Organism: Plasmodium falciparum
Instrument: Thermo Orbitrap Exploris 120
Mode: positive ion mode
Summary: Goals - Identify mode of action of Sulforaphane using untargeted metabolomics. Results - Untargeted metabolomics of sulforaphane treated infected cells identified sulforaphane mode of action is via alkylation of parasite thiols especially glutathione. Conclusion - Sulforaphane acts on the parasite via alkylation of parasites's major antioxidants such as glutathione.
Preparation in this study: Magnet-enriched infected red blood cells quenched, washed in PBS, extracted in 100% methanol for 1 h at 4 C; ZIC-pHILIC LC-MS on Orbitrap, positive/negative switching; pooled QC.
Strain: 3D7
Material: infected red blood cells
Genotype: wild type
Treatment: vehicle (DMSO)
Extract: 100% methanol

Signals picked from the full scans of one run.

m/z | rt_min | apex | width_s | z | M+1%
374.237 | 8.59 | 2.7e6 | 159 | 1 | 13
118.086 | 8.62 | 6.2e7 | 7 | 1 | 5
132.102 | 8.63 | 7.1e7 | 4 | 1 | 7
86.096 | 8.63 | 2.0e7 | 5 | 1 | 6
384.188 | 8.63 | 1.5e7 | 14 | 1 | 17
212.095 | 8.65 | 1.0e8 | 85 | - | -
86.096 | 8.66 | 2.2e7 | 4 | 1 | 5
318.166 | 8.68 | 3.9e6 | 15 | 1 | 16
104.071 | 8.68 | 3.0e6 | 42 | - | -
132.102 | 8.71 | 5.4e7 | 6 | - | -
227.114 | 8.72 | 3.0e6 | 17 | - | -
86.096 | 8.74 | 1.7e7 | 7 | - | -
150.058 | 8.77 | 3.9e6 | 4 | - | -
75.502 | 8.80 | 3.4e6 | 9 | - | -
150.058 | 8.89 | 1.5e7 | 9 | 1 | 5
188.128 | 8.89 | 5.8e6 | 14 | - | -
171.113 | 8.89 | 3.5e6 | 34 | 1 | 10
188.111 | 8.92 | 1.0e7 | 8 | - | -
398.196 | 8.95 | 4.2e6 | 16 | - | -
188.070 | 8.97 | 3.4e6 | 5 | - | -
187.108 | 9.00 | 1.3e8 | 17 | 1 | 9
171.113 | 9.06 | 2.9e6 | 5 | - | -
217.118 | 9.07 | 7.1e7 | 19 | 1 | 10
188.071 | 9.09 | 6.5e6 | 13 | 1 | 11
205.097 | 9.09 | 6.4e6 | 16 | 1 | 8
428.206 | 9.09 | 5.4e6 | 19 | 1 | 17
75.502 | 9.21 | 2.9e6 | 5 | - | -
171.113 | 9.23 | 2.9e6 | 112 | - | -
213.098 | 9.29 | 1.5e7 | 8 | - | -
104.071 | 9.29 | 2.9e6 | 4 | 1 | 6
227.114 | 9.30 | 4.1e6 | 17 | - | -
130.086 | 9.36 | 3.3e7 | 5 | - | -
75.502 | 9.38 | 3.2e6 | 12 | - | -
213.098 | 9.39 | 2.1e7 | 21 | 1 | 6
341.174 | 9.42 | 5.5e6 | 15 | - | -
84.081 | 9.44 | 3.7e6 | 7 | 1 | 5
130.086 | 9.46 | 5.6e7 | 6 | 1 | 6
75.502 | 9.46 | 3.2e6 | 7 | - | -
118.086 | 9.47 | 1.4e7 | 5 | - | -
203.139 | 9.47 | 8.9e6 | 13 | 1 | 9
278.123 | 9.47 | 4.2e6 | 21 | - | -
172.133 | 9.52 | 3.1e6 | 4 | - | -
253.130 | 9.53 | 3.2e6 | 16 | - | -
118.086 | 9.56 | 4.7e7 | 6 | - | -
241.155 | 9.56 | 4.1e6 | 16 | 1 | 12
118.086 | 9.59 | 5.0e7 | 9 | 1 | 5
72.081 | 9.61 | 1.6e7 | 13 | 1 | 4
172.133 | 9.61 | 5.6e6 | 10 | 1 | 11
116.071 | 9.62 | 1.2e7 | 4 | - | -
262.129 | 9.68 | 7.2e6 | 13 | 1 | 12
152.057 | 9.68 | 2.6e6 | 16 | 1 | 6
118.123 | 9.70 | 3.9e6 | 11 | - | -
116.071 | 9.74 | 2.2e8 | 5 | 1 | 5
70.065 | 9.76 | 9.8e6 | 14 | 1 | 6
327.159 | 9.76 | 6.2e6 | 16 | - | -
118.123 | 9.76 | 4.8e6 | 5 | - | -
229.155 | 9.77 | 3.2e6 | 14 | 1 | 14
731.240 | 9.77 | 3.0e6 | 14 | - | -
116.071 | 9.84 | 2.0e8 | 7 | 1 | 0
255.101 | 9.85 | 2.3e7 | 20 | 1 | 8
224.128 | 9.85 | 3.6e6 | 95 | 1 | 16
160.133 | 9.94 | 8.4e6 | 11 | 1 | 8
146.118 | 9.96 | 1.1e7 | 12 | 1 | 7
118.123 | 9.96 | 5.6e6 | 13 | - | -
162.112 | 9.99 | 3.0e7 | 12 | 1 | 8
385.129 | 9.99 | 1.9e7 | 16 | 1 | 13
182.081 | 9.99 | 6.4e6 | 4 | - | -
701.494 | 9.99 | 5.2e6 | 35 | 1 | 40
75.502 | 9.99 | 3.0e6 | 7 | - | -
596.217 | 10.00 | 6.8e6 | 13 | 1 | 24
327.130 | 10.02 | 1.9e7 | 14 | 1 | 14
234.077 | 10.10 | 2.6e6 | 21 | - | -
182.081 | 10.11 | 1.9e7 | 15 | 1 | 9
246.181 | 10.19 | 7.0e6 | 13 | 1 | 11
118.123 | 10.19 | 5.5e6 | 12 | 1 | 7
461.272 | 10.20 | 7.0e6 | 15 | 1 | 19
230.114 | 10.25 | 3.1e7 | 14 | 1 | 8
166.053 | 10.25 | 9.9e6 | 15 | 1 | 5
441.202 | 10.25 | 5.8e6 | 12 | 1 | 18
118.123 | 10.25 | 5.1e6 | 9 | - | -
348.070 | 10.32 | 2.5e7 | 15 | 1 | 11
559.158 | 10.32 | 9.8e6 | 15 | 1 | 19
73.791 | 10.32 | 4.6e6 | 6 | - | -
123.055 | 10.34 | 7.8e6 | 6 | - | -
813.685 | 10.35 | 3.8e6 | 26 | 1 | 56
542.069 | 10.37 | 4.5e6 | 16 | 1 | 16
360.224 | 10.37 | 3.3e6 | 16 | 1 | 17
664.117 | 10.39 | 1.2e8 | 16 | 1 | 25
184.073 | 10.39 | 4.1e6 | 8 | - | -
75.502 | 10.39 | 3.4e6 | 21 | - | -
239.139 | 10.39 | 3.1e6 | 15 | 1 | 14
212.095 | 10.42 | 1.6e8 | 33 | - | -
332.562 | 10.42 | 2.4e7 | 16 | 2 | 23
214.091 | 10.42 | 7.3e6 | 31 | 1 | 7
436.746 | 10.42 | 3.5e6 | 16 | 2 | 55
123.055 | 10.46 | 1.1e7 | 18 | 1 | 6
170.058 | 10.48 | 3.1e6 | 7 | - | -
490.251 | 10.51 | 4.9e6 | 14 | 1 | 20
233.113 | 10.51 | 3.2e6 | 15 | - | -
432.220 | 10.51 | 2.6e6 | 13 | - | -
473.120 | 10.58 | 2.0e7 | 14 | 1 | 14
375.224 | 10.58 | 3.4e6 | 14 | 1 | 17
258.110 | 10.66 | 6.3e7 | 15 | - | -
665.101 | 10.67 | 3.1e6 | 12 | 1 | 25
259.113 | 10.71 | 5.1e6 | 15 | - | -
234.077 | 10.72 | 3.9e6 | 14 | 1 | 7
498.402 | 10.77 | 3.9e6 | 146 | - | -
118.123 | 10.77 | 2.8e6 | 19 | - | -
104.071 | 10.78 | 2.7e6 | 14 | - | -
330.073 | 10.81 | 4.0e6 | 18 | - | -
251.070 | 10.84 | 4.3e6 | 13 | 1 | 12
90.091 | 10.84 | 3.7e6 | 144 | - | -
519.179 | 10.87 | 1.0e7 | 14 | 1 | 18
308.091 | 10.89 | 2.5e8 | 14 | 1 | 11
215.618 | 10.89 | 1.0e7 | 12 | 2 | 20
430.230 | 10.89 | 5.6e6 | 13 | 1 | 22
404.214 | 10.90 | 1.2e7 | 10 | 1 | 15
615.175 | 10.90 | 1.1e7 | 13 | 1 | 41
75.502 | 10.90 | 3.4e6 | 21 | - | -
117.139 | 10.95 | 4.5e6 | 21 | 1 | 8
72.081 | 10.95 | 3.9e6 | 21 | - | -
132.066 | 10.96 | 2.8e7 | 9 | 1 | 5
491.157 | 11.01 | 7.5e6 | 8 | 1 | 21
316.150 | 11.01 | 3.5e6 | 10 | 1 | 17
132.077 | 11.02 | 1.3e8 | 4 | - | -
132.066 | 11.07 | 1.1e7 | 6 | - | -
120.065 | 11.07 | 7.6e6 | 10 | 1 | 5
184.068 | 11.08 | 7.8e6 | 11 | - | -
184.077 | 11.08 | 4.6e6 | 24 | - | -
132.077 | 11.10 | 3.0e8 | 8 | - | -
427.106 | 11.11 | 3.7e6 | 16 | - | -
133.074 | 11.11 | 3.3e6 | 12 | - | -
367.139 | 11.13 | 1.4e8 | 14 | 1 | 11
249.108 | 11.13 | 5.6e6 | 12 | - | -
75.502 | 11.13 | 3.2e6 | 17 | - | -
550.206 | 11.13 | 2.9e6 | 9 | 1 | 17
202.078 | 11.16 | 6.5e6 | 21 | 1 | 15
315.143 | 11.18 | 1.7e7 | 12 | 1 | 9
184.073 | 11.19 | 1.1e9 | 21 | 1 | 6
132.077 | 11.19 | 3.0e8 | 8 | 1 | 4
343.165 | 11.19 | 4.7e6 | 13 | 1 | 14
130.050 | 11.19 | 3.9e6 | 4 | - | -
90.055 | 11.21 | 5.2e6 | 13 | - | -
84.044 | 11.21 | 3.3e6 | 5 | - | -
185.071 | 11.22 | 3.6e6 | 19 | 1 | 9
395.161 | 11.24 | 1.1e7 | 19 | - | -
186.078 | 11.24 | 6.7e6 | 4 | - | -
184.080 | 11.24 | 3.9e6 | 14 | - | -
86.096 | 11.24 | 2.8e6 | 22 | 1 | 7
302.135 | 11.27 | 4.0e6 | 12 | 1 | 14
471.159 | 11.27 | 3.3e6 | 14 | 1 | 14
214.084 | 11.28 | 8.2e6 | 11 | 1 | 7
453.149 | 11.28 | 3.0e6 | 10 | 1 | 17
148.060 | 11.31 | 1.1e8 | 11 | 1 | 5
130.050 | 11.31 | 2.8e7 | 5 | - | -
184.068 | 11.31 | 6.1e6 | 8 | - | -
102.055 | 11.31 | 4.5e6 | 11 | 1 | 5
212.095 | 11.33 | 8.7e7 | 26 | - | -
156.077 | 11.33 | 2.9e7 | 10 | 1 | 6
262.051 | 11.33 | 2.5e7 | 13 | - | -
244.166 | 11.33 | 1.3e7 | 15 | 1 | 13
428.037 | 11.33 | 5.2e6 | 13 | 1 | 11
214.091 | 11.33 | 3.4e6 | 45 | 1 | 10
288.093 | 11.34 | 4.4e7 | 34 | 1 | 7
489.115 | 11.34 | 1.4e7 | 11 | 1 | 15
110.071 | 11.34 | 2.6e6 | 12 | - | -
230.096 | 11.36 | 2.9e7 | 5 | - | -
130.050 | 11.39 | 5.6e7 | 4 | 1 | 6
147.076 | 11.40 | 2.1e8 | 5 | 1 | 6
230.096 | 11.40 | 3.8e7 | 8 | - | -
336.048 | 11.40 | 5.0e6 | 11 | 1 | 13
130.050 | 11.42 | 7.0e7 | 11 | 1 | 5
84.044 | 11.42 | 1.5e7 | 17 | - | -
186.106 | 11.42 | 3.1e6 | 13 | 1 | 9
75.502 | 11.42 | 2.8e6 | 8 | - | -
428.179 | 11.43 | 4.1e6 | 13 | 1 | 15
134.045 | 11.45 | 3.6e6 | 5 | - | -
147.076 | 11.49 | 2.1e8 | 9 | 1 | 0
245.113 | 11.51 | 7.2e7 | 13 | 1 | 11
456.201 | 11.52 | 6.2e6 | 14 | 1 | 17
134.045 | 11.55 | 9.9e6 | 11 | 1 | 5
104.071 | 11.57 | 2.4e7 | 5 | - | -
418.205 | 11.57 | 2.9e6 | 12 | 1 | 16
104.071 | 11.61 | 3.4e7 | 12 | - | -
211.084 | 11.61 | 3.3e6 | 15 | 1 | 14
485.199 | 11.63 | 2.4e7 | 15 | 1 | 20
133.061 | 11.67 | 1.1e7 | 7 | 1 | 4
340.259 | 11.69 | 1.0e8 | 57 | 2 | 42
87.044 | 11.69 | 8.9e6 | 9 | 1 | 4
86.060 | 11.69 | 7.8e6 | 13 | 1 | 4
166.089 | 11.69 | 2.6e6 | 6 | - | -
498.402 | 11.74 | 3.4e6 | 35 | - | -
231.098 | 11.77 | 1.8e8 | 14 | 1 | 10
518.184 | 11.77 | 5.9e6 | 11 | 1 | 19
442.186 | 11.78 | 1.6e7 | 14 | 1 | 17
90.091 | 11.86 | 4.5e6 | 26 | - | -
133.061 | 11.86 | 2.8e6 | 5 | - | -
341.263 | 11.89 | 9.1e6 | 57 | - | -
142.026 | 11.89 | 5.3e6 | 5 | - | -
284.172 | 11.90 | 9.4e6 | 16 | 1 | 11
234.077 | 11.99 | 6.6e6 | 11 | 1 | 7
399.145 | 12.01 | 2.2e7 | 10 | 1 | 15
251.629 | 12.01 | 3.6e6 | 14 | 2 | 22
90.091 | 12.06 | 4.6e6 | 46 | - | -
176.103 | 12.06 | 2.6e6 | 12 | - | -
106.050 | 12.10 | 5.0e6 | 10 | 1 | 3
447.068 | 12.15 | 2.6e6 | 12 | 1 | 13
262.907 | 12.28 | 2.9e6 | 14 | - | -
156.077 | 12.31 | 5.0e6 | 9 | 1 | 6
234.077 | 12.33 | 5.9e6 | 12 | 1 | 8
701.494 | 12.42 | 2.9e7 | 87 | 1 | 41
128.953 | 12.53 | 1.3e7 | 7 | - | -
168.946 | 12.62 | 5.7e6 | 9 | - | -
128.953 | 12.72 | 2.9e7 | 5 | - | -
409.231 | 12.75 | 3.2e6 | 79 | - | -
90.091 | 12.75 | 2.9e6 | 18 | - | -
446.847 | 12.86 | 2.6e6 | 35 | 1 | 6
234.918 | 12.88 | 2.1e7 | 32 | - | -
274.910 | 12.88 | 1.4e7 | 36 | - | -
340.882 | 12.88 | 7.1e6 | 33 | - | -
380.875 | 12.88 | 3.7e6 | 34 | 1 | 5
318.900 | 12.88 | 3.0e6 | 35 | - | -
168.946 | 12.91 | 1.0e7 | 34 | - | -
128.953 | 12.92 | 3.3e7 | 29 | - | -
242.642 | 12.94 | 5.8e6 | 17 | 2 | 24
475.325 | 13.03 | 5.1e7 | 79 | 1 | 26
249.157 | 13.06 | 6.1e6 | 64 | - | -
90.091 | 13.06 | 2.9e6 | 8 | - | -
90.091 | 13.30 | 3.8e6 | 7 | - | -
362.242 | 13.30 | 2.7e6 | 75 | 1 | 12
351.251 | 13.48 | 2.4e7 | 94 | 2 | 43
90.091 | 13.62 | 5.8e6 | 16 | - | -
227.175 | 13.74 | 5.2e7 | 158 | - | -
470.370 | 13.74 | 4.9e6 | 136 | 1 | 28
90.091 | 13.84 | 6.2e6 | 81 | 1 | 6
285.241 | 13.94 | 3.0e6 | 58 | - | -
679.512 | 13.96 | 6.0e7 | 98 | 1 | 41
388.253 | 13.96 | 4.3e6 | 257 | - | -
714.727 | 13.96 | 3.2e6 | 16 | 1 | 6
75.502 | 13.96 | 2.8e6 | 23 | - | -
212.095 | 13.99 | 2.7e7 | 41 | - | -
340.259 | 14.00 | 1.3e8 | 60 | 2 | 43
373.233 | 14.00 | 1.2e7 | 52 | - | -
206.152 | 14.00 | 8.8e6 | 16 | 2 | 24
228.179 | 14.00 | 6.3e6 | 159 | 1 | 6
498.402 | 14.00 | 4.2e6 | 38 | 1 | 31
453.845 | 14.00 | 4.1e6 | 59 | - | -
714.643 | 14.00 | 3.0e6 | 13 | - | -
455.350 | 14.06 | 4.2e6 | 116 | - | -
166.089 | 14.11 | 2.9e6 | 38 | - | -
387.249 | 14.19 | 2.0e7 | 258 | - | -
131.118 | 14.22 | 1.6e7 | 5 | - | -
166.089 | 14.28 | 3.4e6 | 9 | - | -
131.118 | 14.31 | 4.1e7 | 7 | 1 | 6
118.086 | 14.31 | 3.2e6 | 65 | - | -
131.118 | 14.37 | 4.0e7 | 10 | 1 | 6
359.238 | 14.39 | 4.8e6 | 35 | - | -
717.468 | 14.40 | 1.9e7 | 31 | - | -
106.086 | 14.43 | 9.2e6 | 16 | - | -
176.875 | 14.43 | 6.7e6 | 13 | 1 | 1
718.471 | 14.45 | 7.6e6 | 31 | 1 | 20
491.300 | 14.48 | 2.1e7 | 28 | 1 | 25
265.131 | 14.48 | 3.7e6 | 26 | 1 | 13
425.205 | 14.49 | 2.8e6 | 27 | - | -
94.930 | 14.54 | 7.0e6 | 20 | - | -
118.086 | 14.68 | 2.7e6 | 6 | 1 | 7
166.089 | 14.69 | 3.7e6 | 14 | - | -
369.250 | 14.71 | 6.2e6 | 11 | 1 | 18
357.250 | 14.72 | 2.2e7 | 11 | 1 | 19
179.128 | 14.74 | 7.1e6 | 11 | - | -
166.089 | 14.88 | 4.2e6 | 7 | - | -
250.051 | 14.91 | 5.2e6 | 59 | 1 | 9
118.086 | 14.91 | 3.1e6 | 15 | - | -
72.081 | 14.91 | 2.7e6 | 13 | - | -
89.071 | 14.91 | 2.6e6 | 18 | - | -
104.107 | 14.97 | 7.6e6 | 4 | - | -
203.150 | 14.97 | 3.6e6 | 4 | - | -
175.144 | 14.98 | 2.7e6 | 9 | 1 | 10
166.089 | 15.01 | 5.0e6 | 8 | - | -
498.402 | 15.03 | 4.4e6 | 48 | 1 | 29
74.096 | 15.03 | 2.7e6 | 8 | - | -
104.107 | 15.06 | 5.3e7 | 5 | 1 | 6
203.150 | 15.06 | 1.2e7 | 11 | 1 | 9
89.071 | 15.06 | 2.7e6 | 9 | - | -
189.160 | 15.12 | 6.8e7 | 10 | 1 | 10
118.086 | 15.12 | 2.7e6 | 5 | - | -
104.107 | 15.14 | 9.3e7 | 4 | 1 | 5
90.091 | 15.14 | 5.4e6 | 11 | - | -
104.107 | 15.17 | 8.4e7 | 11 | 1 | 6
166.089 | 15.23 | 5.2e6 | 14 | 1 | 6
90.091 | 15.23 | 5.1e6 | 7 | - | -
89.071 | 15.23 | 3.1e6 | 10 | - | -
74.096 | 15.23 | 2.9e6 | 12 | - | -
246.181 | 15.25 | 6.7e6 | 9 | 1 | 10
89.071 | 15.29 | 2.7e6 | 28 | - | -
133.097 | 15.34 | 5.7e6 | 7 | 1 | 5
90.091 | 15.34 | 4.8e6 | 11 | - | -
74.096 | 15.34 | 2.6e6 | 8 | - | -
166.089 | 15.37 | 3.7e6 | 4 | - | -
212.095 | 15.40 | 3.5e7 | 55 | - | -
257.933 | 15.45 | 5.8e6 | 9 | - | -
265.112 | 15.64 | 6.3e6 | 41 | 1 | 13
148.116 | 15.78 | 2.6e6 | 11 | 1 | 3
147.113 | 15.80 | 3.9e7 | 11 | 1 | 0
358.201 | 15.80 | 7.7e6 | 12 | 1 | 14
130.086 | 15.80 | 5.1e6 | 11 | 1 | 6
90.091 | 15.80 | 3.4e6 | 11 | - | -
74.096 | 15.92 | 2.6e6 | 18 | - | -
74.096 | 16.00 | 2.6e6 | 6 | - | -
90.091 | 16.08 | 4.0e6 | 14 | - | -
212.095 | 16.29 | 4.2e7 | 24 | - | -
74.096 | 16.37 | 3.3e6 | 22 | - | -
227.175 | 16.43 | 1.8e7 | 4 | - | -
74.096 | 16.45 | 3.1e6 | 5 | - | -
212.095 | 16.48 | 5.9e7 | 11 | - | -
176.122 | 16.48 | 2.8e6 | 5 | - | -
227.175 | 16.51 | 1.7e7 | 16 | - | -
214.091 | 16.51 | 3.0e6 | 24 | - | -
74.096 | 16.52 | 3.5e6 | 6 | - | -
74.096 | 16.66 | 3.2e6 | 5 | - | -
90.091 | 16.68 | 5.8e6 | 36 | - | -
212.095 | 16.71 | 8.4e7 | 14 | - | -
214.091 | 16.71 | 3.7e6 | 12 | - | -
175.119 | 16.72 | 1.4e8 | 20 | 1 | 7
386.207 | 16.72 | 1.6e7 | 20 | 1 | 13
90.091 | 16.74 | 7.6e6 | 6 | - | -
118.086 | 16.78 | 2.7e6 | 13 | - | -
90.091 | 16.86 | 6.5e6 | 4 | - | -
176.122 | 16.89 | 4.3e6 | 9 | - | -
227.175 | 16.91 | 1.3e7 | 19 | - | -
74.096 | 17.03 | 3.5e6 | 13 | - | -
118.086 | 17.09 | 2.7e6 | 12 | - | -
288.093 | 17.11 | 1.0e7 | 125 | - | -
214.091 | 17.17 | 4.6e6 | 29 | - | -
74.096 | 17.20 | 3.3e6 | 10 | - | -
90.091 | 17.26 | 4.7e6 | 6 | - | -
214.091 | 17.26 | 4.7e6 | 11 | - | -
90.091 | 17.34 | 4.5e6 | 4 | - | -
227.175 | 17.38 | 1.3e7 | 15 | - | -
212.095 | 17.52 | 1.2e8 | 64 | 1 | 8
90.091 | 17.52 | 4.4e6 | 29 | - | -
74.096 | 17.52 | 2.8e6 | 19 | - | -
171.113 | 17.71 | 2.6e6 | 29 | - | -
349.265 | 17.80 | 5.3e6 | 10 | 2 | 34
279.159 | 17.81 | 5.2e6 | 7 | 1 | 15
75.502 | 17.81 | 4.2e6 | 3 | - | -
339.264 | 17.81 | 3.6e6 | 7 | - | -
278.211 | 17.81 | 2.7e6 | 9 | 1 | 18
340.259 | 17.83 | 1.8e8 | 37 | 2 | 40
276.196 | 17.83 | 2.1e7 | 10 | 1 | 17
497.337 | 17.88 | 4.4e6 | 13 | 1 | 35
272.233 | 17.88 | 4.0e6 | 14 | 1 | 14
613.417 | 17.88 | 3.4e6 | 28 | 1 | 41
209.165 | 17.88 | 3.0e6 | 16 | - | -
227.175 | 17.89 | 2.3e8 | 37 | - | -
498.402 | 17.89 | 1.3e7 | 29 | 1 | 26
343.296 | 17.89 | 2.9e6 | 15 | 1 | 20
341.764 | 17.89 | 2.7e6 | 22 | - | -
75.613 | 17.91 | 4.9e6 | 6 | - | -
75.502 | 17.92 | 1.8e7 | 6 | - | -
393.311 | 17.94 | 4.3e6 | 22 | - | -
228.179 | 17.95 | 3.0e7 | 37 | 1 | 3
75.502 | 18.01 | 2.6e7 | 6 | - | -
724.570 | 18.01 | 9.5e6 | 28 | 1 | 47
701.494 | 18.01 | 8.1e6 | 31 | - | -
203.086 | 18.06 | 3.5e6 | 22 | - | -
453.845 | 18.07 | 1.7e7 | 33 | - | -
453.327 | 18.07 | 7.8e6 | 19 | 1 | 29
679.481 | 18.07 | 5.1e6 | 20 | - | -
680.499 | 18.07 | 4.5e6 | 8 | - | -
679.549 | 18.07 | 4.1e6 | 18 | - | -
462.349 | 18.07 | 3.7e6 | 23 | 2 | 55
905.680 | 18.09 | 2.9e6 | 24 | - | -
679.473 | 18.12 | 5.4e6 | 23 | 1 | 39
202.078 | 18.14 | 8.4e6 | 20 | - | -
475.326 | 18.15 | 5.7e6 | 26 | 1 | 26
453.343 | 18.17 | 1.5e9 | 20 | 1 | 27
679.511 | 18.17 | 7.9e8 | 23 | 1 | 42
75.502 | 18.17 | 3.8e7 | 12 | - | -
696.538 | 18.17 | 3.6e7 | 21 | 1 | 40
75.613 | 18.17 | 1.5e7 | 22 | - | -
627.433 | 18.17 | 5.8e6 | 21 | - | -
75.725 | 18.17 | 2.7e6 | 22 | - | -
470.370 | 18.18 | 1.1e8 | 19 | 1 | 25
401.265 | 18.18 | 6.3e7 | 21 | 1 | 20
453.316 | 18.20 | 4.0e6 | 16 | - | -
718.538 | 18.21 | 2.8e6 | 22 | 1 | 45
484.386 | 18.21 | 2.8e6 | 20 | 1 | 29
209.165 | 18.21 | 2.7e6 | 11 | - | -
453.360 | 18.23 | 9.9e6 | 12 | - | -
144.982 | 18.27 | 6.7e6 | 9 | - | -
702.498 | 18.30 | 3.2e6 | 30 | 1 | 25
227.677 | 18.30 | 2.7e6 | 12 | - | -
144.982 | 18.36 | 9.6e6 | 6 | - | -
233.915 | 18.44 | 2.2e7 | 19 | 1 | 5
324.846 | 18.44 | 7.5e6 | 17 | 1 | 7
322.848 | 18.44 | 5.7e6 | 17 | 1 | 8
237.911 | 18.44 | 4.1e6 | 20 | - | -
760.585 | 18.45 | 1.8e7 | 41 | 1 | 46
788.617 | 18.45 | 1.1e7 | 66 | - | -
